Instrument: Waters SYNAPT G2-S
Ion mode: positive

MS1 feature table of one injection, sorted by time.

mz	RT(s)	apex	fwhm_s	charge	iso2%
804.553	304	4.6e4	9	1	15
826.534	304	5.7e3	11	-	-
803.523	304	4.4e3	11	-	-
704.522	307	2.3e5	7	1	9
742.478	307	1.4e4	13	1	-
727.508	307	1.1e4	9	-	-
798.561	309	4.5e3	13	-	-
727.449	309	3.3e3	434	-	-
754.537	313	2.3e5	8	1	11
776.519	313	2.5e4	8	-	-
792.494	313	1.7e4	8	1	27
441.188	315	4.5e3	369	-	-
731.541	317	1.1e5	17	-	-
768.493	317	1.8e4	15	1	23
753.524	317	1.2e4	17	-	-
733.548	317	6.1e3	13	-	-
820.502	317	3.5e3	8	-	-
549.488	319	3.7e4	8	-	-
832.503	319	3.2e3	9	-	-
553.389	321	3.0e4	9	-	-
780.554	323	4.0e5	9	1	12
802.536	323	4.0e4	9	1	-
732.544	323	2.6e4	17	-	-
818.509	323	2.5e4	9	1	34
830.568	323	1.5e4	11	1	20
730.538	326	2.6e5	17	-	-
752.519	326	2.6e4	17	-	-
339.289	326	6.2e3	32	-	-
337.273	326	5.4e3	11	-	-
599.503	328	1.3e5	9	1	-
689.558	328	2.0e4	6	-	-
313.274	328	1.1e4	9	-	-
737.510	334	9.5e3	8	-	-
792.559	334	7.6e3	10	-	-
793.553	334	4.0e3	8	-	-
470.332	334	3.8e3	158	-	-
756.553	336	4.4e5	8	1	12
778.536	336	4.4e4	8	1	-
794.509	336	2.6e4	8	1	24
625.518	336	1.8e4	10	1	-
846.523	336	3.9e3	10	-	-
575.503	338	6.9e4	8	1	10
784.511	338	2.0e4	10	1	15
857.515	338	9.0e3	8	-	-
340.357	340	3.2e3	40	-	-
780.553	342	1.7e5	9	1	-
806.569	342	7.9e4	11	1	15
738.507	342	2.7e4	9	1	13
802.535	342	1.7e4	11	-	-
818.509	342	1.2e4	9	-	-
828.550	342	9.2e3	11	-	-
844.526	342	6.8e3	11	-	-
366.139	347	3.2e4	311	-	-
601.518	347	9.6e3	11	-	-
810.528	347	3.5e3	9	-	-
337.105	349	1.7e5	309	-	-
718.537	349	1.4e4	6	-	-
760.512	351	7.9e3	8	1	-
782.569	355	1.4e5	17	1	14
768.552	355	2.9e4	10	1	-
804.551	355	1.5e4	15	1	-
168.113	355	3.5e3	359	-	-
820.524	357	9.1e3	19	1	27
714.508	357	3.7e3	15	-	-
601.519	364	1.3e5	11	1	10
625.519	364	3.4e4	9	1	-
575.503	364	2.4e4	9	1	-
738.507	364	1.9e4	9	1	-
764.523	364	1.6e4	11	1	-
718.537	364	7.8e3	7	-	-
908.546	364	4.2e3	19	-	-
366.373	364	3.8e3	17	-	-
369.351	366	1.6e5	11	1	4
794.568	366	3.1e4	9	1	-
832.585	366	2.5e4	9	1	-
340.351	366	6.3e3	17	-	-
161.132	366	5.8e3	9	-	-
313.273	366	5.8e3	15	-	-
147.117	366	4.1e3	9	-	-
546.489	366	3.3e3	9	-	-
296.295	366	3.3e3	15	-	-
756.554	368	3.3e6	7	1	11
778.535	368	1.5e5	9	1	14
794.509	368	7.7e4	9	1	25
744.553	368	7.0e4	9	1	13
730.538	368	5.4e4	9	1	12
846.522	368	1.2e4	11	-	-
810.527	368	6.9e3	15	1	-
613.517	371	1.2e4	6	-	-
627.533	371	9.8e3	11	-	-
719.445	371	4.0e3	234	-	-
638.571	373	3.8e3	96	-	-
703.574	375	1.0e6	10	1	9
725.556	375	1.2e5	8	1	10
741.531	375	4.9e4	8	1	18
666.481	375	1.0e4	8	-	-
793.546	375	6.3e3	14	-	-
685.564	375	5.4e3	15	-	-
705.939	375	3.6e3	466	2	-
184.073	377	1.8e4	21	-	-
786.525	377	7.9e3	12	1	-
740.523	377	3.3e3	10	-	-
806.570	379	2.8e6	8	1	14
828.551	379	3.0e5	8	1	14
844.525	379	1.5e5	8	1	21
769.478	379	2.1e4	8	1	16
896.538	379	1.7e4	8	-	-
478.326	379	3.5e3	21	-	-
770.569	381	1.2e4	8	-	-
494.566	381	5.0e3	49	1	-
706.538	383	5.6e5	9	1	8
728.520	383	5.5e4	9	1	-
744.493	383	2.8e4	9	1	-
832.585	390	9.7e4	11	1	16
854.568	390	1.1e4	11	1	-
870.541	390	7.5e3	9	1	40
729.590	392	2.5e4	10	1	-
339.289	394	1.6e4	10	1	-
627.534	394	1.2e4	10	-	-
708.488	394	3.4e3	43	-	-
771.571	396	5.9e3	8	-	-
732.554	398	4.0e6	10	1	9
754.535	398	6.2e5	8	1	10
770.509	398	2.3e5	8	1	17
651.534	398	6.4e4	8	1	12
733.516	398	3.3e4	17	1	-
695.463	398	2.7e4	8	1	-
551.503	398	2.4e4	8	1	-
711.437	398	1.3e4	8	1	-
911.564	398	1.3e4	8	-	-
734.023	398	1.1e4	12	2	-
838.496	398	8.8e3	8	-	-
928.589	398	7.3e3	8	-	-
816.506	398	5.2e3	8	-	-
890.513	398	4.7e3	13	-	-
623.502	402	3.0e4	11	-	-
764.522	404	1.9e5	11	1	13
739.527	404	1.3e4	11	1	-
125.000	404	1.3e4	11	-	-
496.340	404	1.2e4	11	1	-
478.328	404	1.1e4	13	1	-
782.569	407	1.3e7	9	1	12
804.551	407	1.1e6	11	1	12
820.525	407	3.9e5	11	1	17
184.073	407	1.1e5	11	1	-
745.478	407	5.7e4	11	1	11
872.538	407	4.6e4	11	1	15
784.008	407	3.5e4	9	-	-
761.452	407	2.1e4	11	1	-
621.485	407	1.9e4	9	1	-
784.490	407	1.6e4	17	-	-
976.599	407	1.4e4	9	-	-
888.513	407	1.1e4	11	1	-
866.521	407	8.2e3	11	-	-
526.329	407	7.2e3	9	-	-
862.510	407	6.6e3	9	1	50
343.194	407	4.7e3	9	-	-
599.504	407	4.1e3	9	-	-
717.589	409	4.8e3	9	-	-
836.543	411	3.7e4	10	1	25
577.519	413	1.6e5	10	1	8
705.590	413	5.6e4	8	1	-
859.530	413	1.7e4	10	1	-
727.571	413	8.5e3	8	-	-
858.523	413	4.2e3	8	-	-
881.510	413	4.0e3	17	-	-
770.510	415	3.8e4	12	1	-
790.538	415	3.1e4	10	-	-
722.554	415	1.0e4	6	-	-
700.567	415	6.7e3	8	-	-
649.518	415	4.3e3	8	-	-
808.585	417	1.1e6	10	1	13
830.567	417	1.2e5	10	1	16
846.541	417	5.6e4	10	1	93
898.554	417	7.6e3	10	1	-
780.551	421	1.1e6	11	1	-
796.525	421	3.7e5	11	1	16
758.512	421	7.2e4	13	-	-
721.478	421	4.6e4	11	1	12
737.452	421	1.6e4	13	1	19
496.339	421	1.5e4	11	-	-
760.340	421	1.3e4	9	-	-
952.595	421	1.2e4	11	1	-
864.515	421	1.1e4	15	-	-
777.543	421	1.1e4	11	2	-
597.486	421	1.1e4	11	1	-
865.524	421	1.0e4	11	-	-
478.329	421	1.0e4	11	-	-
842.523	421	9.0e3	11	1	-
838.511	421	7.2e3	11	-	-
916.526	421	5.5e3	8	-	-
503.331	421	3.7e3	29	-	-
758.569	423	1.3e7	9	1	11
627.535	423	1.2e6	11	1	10
184.073	423	1.3e5	11	1	-
887.564	423	1.3e5	11	1	15
125.000	423	1.4e4	11	-	-
98.984	423	8.0e3	11	-	-
341.305	425	9.8e4	11	1	-
909.546	425	8.4e4	11	1	16
